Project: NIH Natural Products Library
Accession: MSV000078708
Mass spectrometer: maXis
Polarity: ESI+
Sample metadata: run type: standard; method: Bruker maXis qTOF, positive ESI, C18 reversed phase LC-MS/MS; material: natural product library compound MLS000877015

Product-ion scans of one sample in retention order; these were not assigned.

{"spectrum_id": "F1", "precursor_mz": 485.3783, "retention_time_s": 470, "ms2": [[167.1057,17],[169.1212,6],[175.0610,19],[219.1121,14],[236.9252,21],[259.1215,11],[259.2433,19],[264.0758,13],[283.2856,18],[299.1114,10],[317.2470,11],[343.2260,16],[397.0796,19],[405.3038,14],[442.2985,15],[482.3106,19],[483.3559,17],[485.3842,100]]}

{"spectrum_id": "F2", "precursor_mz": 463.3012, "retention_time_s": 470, "ms2": [[134.8709,12],[199.1000,21],[201.1272,20],[217.1099,19],[226.9496,18],[235.0961,23],[239.0524,16],[240.1554,21],[247.0704,18],[306.1776,14],[337.1643,24],[339.2471,13],[351.1747,55],[352.1711,40],[353.1822,17],[383.3109,16],[395.1852,15],[407.2342,24],[407.8192,13],[410.1578,16],[431.1464,23],[463.3018,100]]}

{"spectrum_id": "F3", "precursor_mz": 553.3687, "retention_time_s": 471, "ms2": [[139.0777,27],[149.0574,25],[151.0713,25],[167.0693,49],[183.0679,31],[185.0779,36],[227.0965,26],[237.1422,25],[268.2705,26],[284.2573,30],[298.3510,24],[325.2693,27],[349.7605,26],[369.2006,36],[373.1579,25],[474.9507,24],[550.6141,47],[551.2013,32],[551.3601,35],[551.3729,50],[551.3960,55],[551.6262,100]]}

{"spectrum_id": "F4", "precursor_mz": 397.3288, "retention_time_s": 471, "ms2": [[95.0883,36],[112.9856,27],[142.9372,37],[156.9846,43],[187.0625,46],[201.8730,21],[207.0441,33],[256.1531,33],[294.1676,18],[296.9255,24],[310.2870,29],[317.7641,26],[377.1672,29],[379.4047,10],[380.3124,26],[381.1637,21],[386.1686,25],[390.0347,35],[395.1575,41],[397.3271,100]]}

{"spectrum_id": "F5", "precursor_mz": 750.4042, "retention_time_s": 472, "ms2": [[447.1532,3],[471.1546,2],[487.1816,5],[487.2224,2],[521.2230,4],[537.3905,2],[631.4230,2],[639.3043,2],[653.3258,5],[655.3111,3],[656.3304,2],[693.3447,14],[694.3497,8],[695.3497,11],[696.3408,5],[709.3777,100],[709.4872,3],[710.3790,54],[711.3810,44],[712.3825,21],[712.4600,2],[713.3768,6]]}

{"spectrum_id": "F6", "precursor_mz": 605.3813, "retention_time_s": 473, "ms2": [[140.1075,9],[215.1081,12],[216.9746,9],[230.9122,8],[231.8871,9],[251.0875,9],[282.2803,12],[321.2465,9],[391.2062,15],[438.7000,9],[503.3431,11],[517.3720,9],[531.0105,9],[531.3408,9],[535.5884,9],[537.3923,100],[538.3972,36],[539.3936,19],[576.2874,9],[602.9537,9],[603.4092,26],[603.8630,11]]}

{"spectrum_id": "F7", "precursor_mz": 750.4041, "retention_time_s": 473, "ms2": [[219.0911,2],[251.0850,2],[269.0941,2],[387.2111,5],[447.1449,2],[471.1508,3],[487.1848,2],[489.1943,2],[521.2234,3],[523.2137,2],[631.4279,2],[653.3124,4],[655.3154,3],[693.3454,24],[694.3502,9],[695.3513,9],[696.3440,3],[709.3805,100],[710.3842,43],[711.3787,45],[712.3818,18],[713.3858,3]]}

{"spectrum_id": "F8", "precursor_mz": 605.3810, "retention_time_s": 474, "ms2": [[131.0862,9],[184.8640,10],[195.0012,9],[211.0352,12],[219.1380,9],[239.0677,12],[261.0917,11],[282.2755,9],[288.2441,9],[342.3001,10],[347.0075,11],[378.7573,9],[391.2090,10],[474.3347,9],[490.3106,9],[492.3003,13],[494.2320,10],[503.3309,9],[537.3921,100],[538.3964,42],[539.3910,16],[603.4094,11]]}

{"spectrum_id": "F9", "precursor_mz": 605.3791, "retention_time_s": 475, "ms2": [[148.1138,15],[161.0583,14],[174.1377,16],[193.0498,15],[215.1117,14],[217.9850,15],[226.9588,14],[261.1211,15],[325.3199,14],[353.3622,14],[366.7423,14],[431.3619,13],[452.2952,13],[474.3433,14],[528.4056,13],[537.3977,100],[537.5125,15],[538.3978,82],[539.3989,14],[540.4131,13],[543.3524,14],[603.4261,39]]}

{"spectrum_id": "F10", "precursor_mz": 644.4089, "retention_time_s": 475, "ms2": [[147.1167,70],[189.1309,18],[207.1322,23],[208.1398,20],[234.1525,37],[235.0508,72],[262.1445,23],[274.1436,24],[291.1133,100],[292.1191,24],[302.1395,24],[329.1664,18],[347.1785,87],[348.1869,22],[385.2307,24],[441.2920,53],[535.3201,23],[537.3922,28],[584.3884,22],[586.4050,31],[642.4276,39],[644.4152,72]]}

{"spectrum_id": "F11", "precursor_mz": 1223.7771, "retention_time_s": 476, "ms2": [[240.9616,10],[241.9650,4],[409.1462,13],[410.1494,5],[411.1411,12],[412.1545,4],[437.4349,4],[440.8467,4],[482.0522,4],[491.2462,4],[537.5125,4],[538.4015,5],[577.1447,4],[577.3336,100],[578.3378,40],[579.3323,57],[580.3353,24],[581.3318,9],[709.3782,23],[710.3765,11],[711.3773,13],[712.3829,12]]}

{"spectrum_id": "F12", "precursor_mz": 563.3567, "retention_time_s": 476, "ms2": [[133.0638,27],[151.0493,16],[151.0750,90],[152.0779,28],[179.0686,99],[180.0676,16],[197.0802,58],[239.0975,23],[299.8065,16],[388.2381,19],[391.2119,29],[397.2335,15],[448.2743,26],[449.2798,15],[450.3286,15],[451.2365,24],[452.2290,15],[503.3277,26],[504.3347,17],[560.3901,37],[561.4014,58],[563.3621,100]]}

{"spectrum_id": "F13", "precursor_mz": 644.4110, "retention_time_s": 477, "ms2": [[119.0841,21],[147.1175,80],[159.0203,18],[161.1326,20],[189.1631,29],[207.1435,17],[234.1500,27],[235.0506,56],[262.1453,19],[291.1162,100],[292.1183,22],[302.1395,17],[347.1783,77],[348.1902,17],[385.2295,24],[403.2496,20],[423.2008,25],[441.2961,57],[472.2685,20],[528.3306,30],[642.4265,86],[644.4099,98]]}

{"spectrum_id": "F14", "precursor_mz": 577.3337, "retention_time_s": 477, "ms2": [[143.0110,33],[168.9324,78],[171.1458,27],[186.9428,30],[188.9429,49],[198.9225,35],[215.1290,41],[240.9591,96],[242.9563,88],[244.9507,29],[281.2986,28],[367.0545,26],[382.3102,26],[409.1487,38],[411.1360,57],[491.2110,29],[521.2192,32],[521.3328,29],[543.6435,40],[574.3932,47],[574.4362,41],[575.4216,100]]}

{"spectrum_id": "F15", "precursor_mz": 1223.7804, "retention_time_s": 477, "ms2": [[236.1685,5],[240.9629,15],[242.9485,5],[311.7999,5],[322.3218,5],[409.1506,15],[410.1571,5],[411.1485,8],[537.3964,5],[538.3939,9],[563.3515,6],[577.0666,5],[577.3354,100],[578.3384,27],[579.3323,62],[580.3386,19],[582.3484,5],[709.3776,39],[710.3755,9],[711.3869,21],[712.3774,14],[713.3879,6]]}

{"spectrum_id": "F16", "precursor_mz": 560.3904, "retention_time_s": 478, "ms2": [[105.0679,27],[133.0699,24],[151.0765,41],[152.0342,24],[163.1106,25],[179.0696,80],[180.0571,24],[181.1247,31],[197.0812,70],[198.0835,25],[209.2638,24],[239.0905,30],[276.1299,32],[339.1066,28],[390.1920,24],[391.2078,25],[446.2502,34],[448.2673,58],[451.2352,44],[452.2289,23],[558.3763,94],[560.3857,100]]}

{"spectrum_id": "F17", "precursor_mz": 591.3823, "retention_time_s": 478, "ms2": [[100.1059,27],[121.0387,25],[124.0484,25],[191.1792,27],[197.1138,29],[199.0859,29],[307.3071,31],[309.3432,25],[310.3501,32],[310.6973,26],[311.3116,29],[315.1794,24],[371.2457,26],[479.2509,64],[480.2669,36],[517.2779,24],[537.3998,44],[587.4073,25],[588.4130,44],[588.8408,29],[589.4276,73],[591.3895,100]]}

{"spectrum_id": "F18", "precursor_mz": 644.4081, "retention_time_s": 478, "ms2": [[147.1161,93],[148.1195,21],[161.1367,20],[189.1667,12],[232.1346,12],[235.0520,47],[274.1475,12],[291.1140,100],[302.1385,16],[320.1530,15],[329.1702,18],[347.1782,73],[403.2601,13],[423.2193,15],[441.2893,41],[442.2977,15],[535.3276,27],[537.3904,19],[584.3994,22],[591.3955,24],[642.4205,59],[644.4104,21]]}

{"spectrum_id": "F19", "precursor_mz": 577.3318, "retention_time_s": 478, "ms2": [[119.0847,27],[150.9270,24],[168.9385,26],[170.9401,33],[182.1006,20],[187.9483,19],[188.9456,41],[233.1136,24],[240.9632,100],[241.9663,49],[242.9553,83],[275.1898,21],[402.8903,21],[409.1461,39],[411.1444,24],[465.2327,21],[509.2741,20],[521.1918,19],[539.8539,23],[574.4088,26],[575.3834,57],[577.3258,23]]}

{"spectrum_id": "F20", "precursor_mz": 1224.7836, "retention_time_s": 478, "ms2": [[219.9787,5],[222.9584,4],[240.9592,10],[242.9584,10],[409.1452,14],[411.1508,6],[486.9715,4],[509.1978,3],[537.1889,4],[537.4028,5],[539.4101,4],[545.3525,3],[571.6202,4],[577.3362,100],[578.3307,31],[579.3318,55],[580.3346,21],[581.3297,9],[709.3832,25],[710.3836,11],[711.3773,17],[712.3857,4]]}

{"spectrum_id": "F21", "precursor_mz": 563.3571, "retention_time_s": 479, "ms2": [[133.0651,39],[151.0770,42],[167.0696,42],[179.0702,71],[181.0765,48],[181.1247,48],[197.0786,46],[223.0986,50],[236.1201,37],[283.2722,41],[310.3192,60],[394.9250,50],[435.2112,45],[448.2689,100],[450.2751,39],[451.2198,60],[453.2401,43],[478.2323,38],[503.3376,60],[504.3331,62],[560.3868,52],[561.3973,88]]}

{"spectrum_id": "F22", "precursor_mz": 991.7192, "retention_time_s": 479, "ms2": [[116.0551,2],[135.1210,2],[153.0539,8],[172.1137,3],[174.1116,4],[259.2689,3],[306.1992,2],[365.1911,8],[366.1956,3],[471.1035,3],[473.1013,5],[475.3422,2],[475.9977,2],[477.1372,2],[477.3182,100],[477.3853,3],[478.3234,34],[479.3259,7],[480.3391,2],[537.3974,26],[538.3440,2],[538.4014,7]]}

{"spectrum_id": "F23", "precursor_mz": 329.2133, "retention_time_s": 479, "ms2": [[104.9120,69],[109.0247,43],[109.1037,39],[124.9081,47],[131.1389,49],[138.9396,51],[162.9367,100],[168.9581,55],[169.0125,42],[180.9478,44],[183.9482,46],[187.1120,42],[188.9816,45],[192.9587,52],[213.1024,61],[216.9784,73],[220.9840,44],[222.9738,44],[230.9948,45],[233.0124,57],[240.2704,89],[240.3009,43]]}

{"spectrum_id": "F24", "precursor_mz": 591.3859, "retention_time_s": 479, "ms2": [[137.0947,13],[309.3150,14],[310.3102,20],[327.2041,15],[366.3388,16],[367.1351,13],[368.1505,20],[461.5277,18],[478.2541,20],[479.2643,17],[480.2615,19],[499.3750,13],[517.3328,16],[526.2991,19],[533.3911,15],[537.4039,16],[588.3917,16],[589.0740,22],[589.3349,16],[589.3925,14],[589.4304,43],[591.3885,100]]}

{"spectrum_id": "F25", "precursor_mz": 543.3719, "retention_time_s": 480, "ms2": [[162.9406,36],[164.9412,41],[180.9464,44],[195.1102,40],[197.0835,40],[210.9693,33],[218.9976,45],[220.9781,37],[222.9916,33],[233.0291,36],[236.9772,33],[245.0011,35],[247.0260,46],[330.1071,35],[340.9509,36],[369.2703,46],[401.1473,36],[477.3239,38],[509.1356,36],[540.3942,100],[541.3971,41],[541.7667,51]]}

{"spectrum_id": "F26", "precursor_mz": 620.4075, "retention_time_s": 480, "ms2": [[125.0638,9],[158.9562,9],[166.0892,9],[168.9400,36],[180.9426,19],[222.9490,14],[240.9612,45],[241.9613,13],[242.9564,44],[244.9575,12],[249.7971,10],[409.1448,28],[410.1519,14],[411.1373,13],[577.3412,26],[578.3369,12],[579.3372,15],[580.3377,16],[601.4127,9],[617.4554,9],[618.4142,12],[620.4108,100]]}

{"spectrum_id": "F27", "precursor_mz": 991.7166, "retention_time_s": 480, "ms2": [[116.0508,2],[153.0553,4],[171.0670,4],[172.1132,4],[247.1586,3],[255.3103,2],[298.0282,3],[365.1930,7],[366.1947,5],[417.3262,3],[427.2304,3],[472.1122,4],[473.1085,7],[474.1121,3],[477.3205,100],[478.3194,19],[479.3173,6],[480.3039,3],[537.3993,26],[537.4949,2],[538.4000,7],[649.3305,2]]}

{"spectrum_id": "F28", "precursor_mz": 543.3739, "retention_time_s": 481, "ms2": [[147.0815,46],[161.1015,42],[163.9382,46],[178.9323,42],[192.9616,42],[197.0752,39],[202.9893,54],[219.0020,40],[220.9847,53],[232.9980,40],[235.9826,45],[236.9528,46],[268.9399,48],[329.1086,51],[365.1856,44],[433.2910,47],[438.1477,41],[457.3579,68],[525.4459,48],[539.3835,41],[540.3947,100],[541.4005,42]]}

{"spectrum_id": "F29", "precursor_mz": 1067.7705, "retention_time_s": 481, "ms2": [[167.0363,24],[214.1236,17],[234.1090,18],[287.1681,14],[312.3703,18],[313.1845,24],[361.7932,17],[523.8457,17],[537.3937,28],[541.7299,15],[551.4179,50],[553.3691,100],[554.3750,52],[555.3719,41],[555.4116,30],[556.3642,22],[557.7265,15],[558.3703,27],[559.3749,21],[560.3916,28],[707.9533,16],[829.5676,14]]}

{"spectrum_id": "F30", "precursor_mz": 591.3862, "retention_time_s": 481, "ms2": [[95.0556,61],[123.0377,50],[231.0096,36],[316.1881,39],[333.2043,46],[349.1624,33],[367.1546,32],[377.2107,36],[406.2903,38],[420.2694,33],[423.2001,51],[479.2645,59],[480.2673,36],[506.5796,34],[517.2928,48],[537.3795,33],[542.4158,42],[545.3789,43],[575.2584,50],[589.3545,62],[589.4232,55],[591.3807,100]]}

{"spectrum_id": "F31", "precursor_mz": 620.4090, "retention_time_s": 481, "ms2": [[168.9362,39],[170.9363,26],[181.0578,14],[197.0864,12],[222.9462,15],[240.9601,100],[242.9575,39],[245.1601,12],[409.1490,51],[410.1535,34],[411.1508,23],[412.1486,15],[537.4121,16],[577.3365,49],[577.4468,14],[577.4899,13],[578.3395,16],[579.3386,29],[580.3429,14],[612.5144,12],[618.4220,16],[620.4127,76]]}

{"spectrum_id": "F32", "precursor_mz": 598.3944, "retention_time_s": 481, "ms2": [[117.0370,8],[117.0952,9],[185.1353,8],[198.0123,9],[225.1099,7],[294.2811,9],[314.1493,7],[316.0819,7],[412.2293,8],[451.8643,8],[520.0443,8],[532.3484,7],[537.3749,8],[540.4105,8],[552.3716,7],[554.3661,7],[561.3281,8],[591.6519,8],[595.3612,7],[596.4013,7],[596.6780,11],[598.4005,100]]}

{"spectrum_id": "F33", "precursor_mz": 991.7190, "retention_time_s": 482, "ms2": [[125.0624,1],[135.0466,2],[153.0540,7],[154.0574,2],[171.0648,7],[215.1376,1],[305.1721,2],[306.1733,2],[365.1947,12],[366.1974,1],[415.9136,1],[417.3037,6],[453.1669,1],[473.0959,2],[474.1018,1],[476.7323,1],[477.3185,100],[478.3202,34],[478.4815,1],[479.3275,6],[537.3932,16],[538.3983,4]]}

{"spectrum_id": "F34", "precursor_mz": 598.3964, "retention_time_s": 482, "ms2": [[164.9791,14],[182.1892,19],[193.0384,19],[197.0522,24],[253.0217,20],[278.1892,14],[306.0487,15],[310.3184,14],[311.2939,17],[340.3478,17],[365.2317,15],[383.1783,19],[385.8752,19],[401.3855,17],[412.2071,15],[414.2551,17],[428.1923,16],[469.3327,17],[539.4099,19],[596.3311,19],[596.3892,30],[598.3982,100]]}

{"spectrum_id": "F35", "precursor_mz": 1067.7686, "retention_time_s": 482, "ms2": [[303.1482,31],[313.1749,37],[332.0998,15],[352.8941,20],[386.2436,16],[390.0660,17],[443.2773,21],[447.7430,15],[471.2448,15],[537.3866,21],[551.4035,15],[552.4362,22],[553.3741,100],[554.3749,52],[555.2551,15],[555.3660,46],[555.4010,28],[556.1888,20],[556.3708,24],[558.3661,28],[882.7050,16],[1003.4497,18]]}

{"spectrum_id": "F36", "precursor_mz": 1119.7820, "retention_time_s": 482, "ms2": [[116.0507,17],[116.9505,7],[158.9633,5],[172.1158,16],[173.1189,10],[268.0341,9],[286.0291,14],[316.0633,5],[452.7856,5],[471.1027,44],[472.1098,14],[473.1030,33],[474.1022,15],[475.1140,12],[492.3092,5],[537.3941,100],[538.3940,61],[538.7860,5],[539.4016,26],[540.4044,9],[601.3965,6],[1059.7397,6]]}

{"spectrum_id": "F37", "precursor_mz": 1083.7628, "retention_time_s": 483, "ms2": [[281.0982,21],[303.1724,20],[405.1855,23],[439.1259,18],[454.2904,19],[506.2422,23],[537.3926,31],[538.3956,18],[561.4113,23],[564.3437,21],[564.3929,24],[566.5065,23],[569.3798,21],[571.3203,18],[630.4139,21],[646.3751,18],[665.4232,18],[715.4431,21],[821.2680,22],[1026.7089,18],[1081.7239,22],[1083.7612,100]]}

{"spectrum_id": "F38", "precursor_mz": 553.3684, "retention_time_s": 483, "ms2": [[107.0487,25],[124.1126,24],[178.1577,21],[184.8909,20],[185.1210,32],[190.1181,26],[225.1061,22],[236.1335,49],[237.1235,29],[257.2785,23],[279.1526,23],[298.3549,24],[313.1717,20],[337.1201,21],[344.1399,20],[356.0866,21],[392.2840,26],[545.9563,24],[550.6179,26],[551.2801,22],[551.6299,74],[553.3716,100]]}

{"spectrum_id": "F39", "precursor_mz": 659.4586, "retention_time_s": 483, "ms2": [[135.1020,11],[166.9431,13],[186.9725,16],[190.1236,11],[222.9998,12],[223.1516,14],[224.1396,11],[224.9717,13],[269.1522,26],[305.1390,18],[306.1982,18],[328.1938,12],[332.1322,11],[333.1379,27],[334.1251,33],[365.1804,14],[381.2686,17],[540.4316,11],[578.4694,14],[599.4133,22],[599.4443,32],[659.4601,100]]}

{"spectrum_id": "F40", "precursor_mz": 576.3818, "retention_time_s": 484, "ms2": [[168.9312,9],[170.9373,12],[198.9453,9],[208.1192,9],[220.2708,10],[240.9603,23],[242.9548,30],[243.9671,11],[274.1406,10],[320.0456,10],[409.1469,17],[411.1487,11],[423.8293,12],[519.2108,10],[535.2391,18],[537.2344,10],[563.6862,11],[572.8528,14],[573.3752,12],[573.4266,11],[574.4281,13],[576.3838,100]]}

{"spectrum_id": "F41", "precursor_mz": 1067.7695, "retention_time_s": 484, "ms2": [[129.1450,17],[169.1335,15],[209.1167,18],[243.9329,18],[313.1763,27],[382.1968,16],[391.2708,14],[440.1857,14],[459.2712,18],[467.2520,16],[468.3326,17],[483.8007,14],[537.3924,29],[538.3945,27],[543.3597,14],[551.8738,20],[553.3643,100],[554.2422,26],[554.3759,77],[555.3625,70],[555.4084,21],[558.3450,18]]}

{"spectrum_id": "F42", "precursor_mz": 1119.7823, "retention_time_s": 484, "ms2": [[116.0494,8],[139.9144,4],[172.1153,16],[263.8938,5],[319.0316,6],[367.4279,5],[439.1423,5],[465.8291,6],[471.1038,49],[471.2013,5],[472.1082,12],[473.1024,24],[474.1024,11],[475.0920,6],[476.1022,6],[477.0954,9],[537.3945,100],[538.3970,20],[539.3922,13],[541.4016,4],[604.4218,5],[607.3312,5]]}

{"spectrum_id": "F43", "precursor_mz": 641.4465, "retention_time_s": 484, "ms2": [[130.1581,19],[133.0601,23],[143.0132,20],[147.1075,24],[152.0807,20],[173.1223,18],[180.1584,22],[182.1354,19],[205.1766,21],[253.0817,18],[283.2664,43],[305.1682,18],[318.1797,20],[335.3464,21],[353.2080,20],[356.9961,23],[414.3318,20],[477.3177,100],[478.1741,20],[529.3107,24],[538.3930,19],[641.4443,47]]}

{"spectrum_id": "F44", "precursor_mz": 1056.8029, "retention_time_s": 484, "ms2": [[537.3948,91],[538.3982,100],[539.3965,48],[540.3960,16],[541.4008,3],[542.4003,1]]}

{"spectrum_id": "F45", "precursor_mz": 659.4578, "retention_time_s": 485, "ms2": [[98.0850,45],[139.1200,78],[179.1262,41],[186.0866,44],[223.1476,64],[224.1507,45],[246.1702,39],[323.3338,38],[333.1428,59],[334.1288,59],[353.2102,81],[382.2775,59],[386.2180,40],[417.2851,62],[465.3299,88],[465.3406,41],[547.3239,57],[577.4589,77],[599.4407,77],[600.4656,47],[601.4407,52],[659.4625,100]]}

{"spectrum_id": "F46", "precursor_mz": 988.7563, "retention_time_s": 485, "ms2": [[123.9110,7],[125.0591,6],[153.0511,12],[171.0626,11],[172.1160,18],[173.0754,7],[369.2028,8],[471.1059,19],[472.1128,10],[473.1027,16],[474.0964,11],[474.1238,7],[474.3576,49],[475.1043,8],[475.3552,26],[475.4135,8],[477.3151,51],[478.3275,20],[479.3309,8],[537.3968,100],[538.3975,26],[539.4058,10]]}

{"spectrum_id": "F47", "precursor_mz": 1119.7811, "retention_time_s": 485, "ms2": [[98.9602,4],[116.0486,5],[129.1542,4],[129.9834,4],[172.1160,27],[251.8581,5],[286.0331,6],[324.1191,4],[324.1294,5],[395.6997,4],[421.1583,4],[471.1003,29],[472.1072,10],[473.1080,24],[473.2014,4],[474.1062,13],[501.3194,4],[537.3951,100],[538.3978,46],[539.3953,16],[598.3209,4],[605.4319,4]]}

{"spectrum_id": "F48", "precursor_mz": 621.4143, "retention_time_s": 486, "ms2": [[150.1285,13],[168.9312,14],[170.9408,14],[186.9482,15],[188.1530,10],[199.0691,10],[222.9507,11],[240.9602,100],[241.9601,12],[242.9554,24],[254.9726,10],[337.6872,10],[409.1458,39],[410.1669,11],[411.1536,12],[537.3940,17],[577.3333,21],[578.3372,21],[579.3328,29],[580.3457,19],[619.4273,12],[621.4131,52]]}

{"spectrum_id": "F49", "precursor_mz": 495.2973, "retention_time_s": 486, "ms2": [[108.0809,6],[109.1055,7],[111.0769,6],[177.9082,5],[184.9208,6],[191.1763,5],[249.0734,5],[266.7924,6],[295.2301,7],[317.7391,5],[318.7932,5],[349.9986,5],[364.8383,5],[379.8039,5],[391.3406,7],[413.1013,6],[423.0800,6],[426.9082,5],[471.2404,5],[480.3225,6],[493.3078,8],[495.2979,100]]}

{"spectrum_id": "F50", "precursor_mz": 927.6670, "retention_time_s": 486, "ms2": [[301.1393,1],[413.2670,9],[414.2705,3],[537.3948,100],[538.3988,36],[539.3940,11],[540.3965,3],[541.4067,1]]}

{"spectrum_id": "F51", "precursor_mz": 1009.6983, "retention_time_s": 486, "ms2": [[158.9616,1],[495.3013,52],[496.3030,13],[497.3072,2],[501.3949,1],[513.3010,1],[537.3956,100],[537.6207,1],[538.3995,36],[539.3953,13],[540.3980,3]]}

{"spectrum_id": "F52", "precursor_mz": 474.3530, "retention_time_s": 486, "ms2": [[98.8750,15],[116.0547,27],[117.0548,14],[125.1325,14],[147.1191,26],[148.1281,19],[153.0543,14],[172.1154,28],[173.0358,29],[173.1173,14],[177.1153,17],[185.1401,17],[202.0766,16],[249.0668,73],[250.0727,23],[305.1305,69],[306.1349,35],[348.1876,17],[361.1951,100],[362.1926,25],[399.1555,15],[474.3555,71]]}

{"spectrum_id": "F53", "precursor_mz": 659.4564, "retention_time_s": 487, "ms2": [[104.9525,37],[171.1118,34],[200.1244,33],[223.1450,38],[223.1872,30],[224.1367,30],[246.1527,100],[256.1292,47],[257.1446,47],[274.1474,54],[292.1160,37],[292.1539,36],[319.1136,34],[335.2592,41],[353.2092,51],[426.2646,40],[442.2889,31],[538.3726,31],[598.4090,57],[599.4308,56],[656.4075,34],[657.5604,30]]}

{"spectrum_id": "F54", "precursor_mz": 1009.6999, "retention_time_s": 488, "ms2": [[320.8515,1],[379.2422,1],[417.2689,1],[460.9201,1],[473.3378,2],[493.1183,1],[495.2990,42],[496.3031,12],[497.3050,2],[537.3947,100],[538.3989,39],[539.3969,10],[540.3942,3]]}

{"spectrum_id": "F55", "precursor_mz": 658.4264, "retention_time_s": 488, "ms2": [[173.1344,9],[183.1148,9],[201.1309,16],[228.1388,16],[229.1227,12],[246.1486,20],[256.1330,18],[274.1431,20],[275.1467,8],[292.1541,39],[293.1568,11],[426.2614,22],[427.2629,9],[434.1673,10],[486.2841,19],[539.3901,9],[546.3147,8],[547.3022,11],[598.4050,31],[599.4120,15],[600.4164,9],[658.4305,100]]}

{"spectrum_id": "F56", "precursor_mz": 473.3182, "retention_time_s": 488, "ms2": [[116.0532,44],[125.0570,23],[136.0780,20],[153.0570,27],[162.9506,27],[172.1165,100],[173.0366,26],[173.1190,49],[221.8515,23],[249.0672,62],[250.0692,26],[305.1302,46],[333.1602,23],[359.3020,24],[360.2194,25],[361.1958,58],[362.1523,21],[362.1927,25],[363.2060,22],[365.2009,27],[385.2934,21],[417.2791,25]]}

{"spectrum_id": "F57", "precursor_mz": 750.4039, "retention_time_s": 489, "ms2": [[205.0847,4],[251.0861,6],[269.0985,5],[312.1422,4],[315.0611,3],[331.1378,4],[335.0587,5],[387.2093,3],[653.3181,4],[655.3041,4],[693.3489,33],[694.3517,10],[695.3477,9],[696.3405,5],[697.3480,4],[709.3793,100],[710.3823,52],[711.3783,61],[712.3824,27],[713.3830,6],[747.5029,8],[748.4852,4]]}

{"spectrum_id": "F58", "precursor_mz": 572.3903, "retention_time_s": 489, "ms2": [[133.1016,8],[158.1072,14],[175.1107,22],[202.1217,59],[203.1087,12],[220.1359,26],[221.0960,9],[230.1159,41],[248.1277,59],[249.1317,19],[266.1403,38],[267.1406,16],[288.1198,27],[317.1695,12],[348.1472,25],[400.2426,41],[401.2449,18],[460.2733,55],[461.2642,14],[512.3669,42],[513.3678,11],[572.3946,100]]}

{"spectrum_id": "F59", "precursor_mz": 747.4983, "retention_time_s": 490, "ms2": [[207.1072,3],[209.1328,3],[223.0967,5],[233.0756,5],[251.0883,15],[252.0960,3],[333.0731,5],[442.3035,4],[507.1968,3],[575.3535,3],[631.4252,3],[653.3010,4],[687.4795,4],[693.3430,20],[694.3461,3],[695.3497,3],[709.3789,100],[710.3806,45],[710.4662,4],[711.3833,16],[745.4807,3],[747.4976,15]]}

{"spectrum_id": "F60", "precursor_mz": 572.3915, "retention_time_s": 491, "ms2": [[119.0503,5],[174.1247,8],[175.1110,21],[176.1157,5],[202.1223,27],[203.1215,7],[220.1319,9],[230.1128,10],[248.1273,59],[249.1316,6],[266.1396,36],[267.1410,5],[288.1179,10],[317.1711,7],[348.1457,11],[400.2450,25],[401.2470,10],[460.2663,30],[461.2708,13],[512.3694,53],[513.3710,10],[572.3899,100]]}

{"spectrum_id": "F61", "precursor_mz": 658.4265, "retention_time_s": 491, "ms2": [[146.0832,23],[165.0735,22],[201.1253,26],[209.2030,21],[228.1385,39],[229.1391,28],[246.1501,36],[247.1373,28],[274.1396,73],[275.1743,24],[292.1566,57],[310.1621,25],[314.1384,42],[330.0611,32],[374.1617,35],[426.2435,22],[426.2697,41],[546.2936,22],[598.4139,64],[599.4212,33],[600.4151,27],[658.4296,100]]}

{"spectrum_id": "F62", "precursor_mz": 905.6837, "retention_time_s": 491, "ms2": [[224.0292,3],[254.1592,4],[272.1536,3],[306.9089,3],[341.3430,3],[355.2381,4],[369.2612,3],[389.2876,3],[391.2877,9],[393.1693,3],[519.5384,3],[532.0017,3],[537.3940,100],[538.3945,43],[538.4718,3],[539.3952,19],[540.3948,6],[700.3029,3],[739.5613,4],[808.5628,3],[867.5897,3],[903.6174,4]]}

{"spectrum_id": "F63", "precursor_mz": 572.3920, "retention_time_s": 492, "ms2": [[174.1273,8],[175.1118,15],[193.1245,6],[202.1234,20],[203.1237,6],[220.1356,17],[230.1116,7],[248.1280,42],[249.1312,11],[266.1408,14],[267.1421,7],[288.1164,18],[289.1245,6],[317.1728,6],[400.2473,17],[401.2491,14],[460.2631,29],[461.2799,9],[512.3674,14],[513.3712,12],[514.3784,6],[572.3936,100]]}
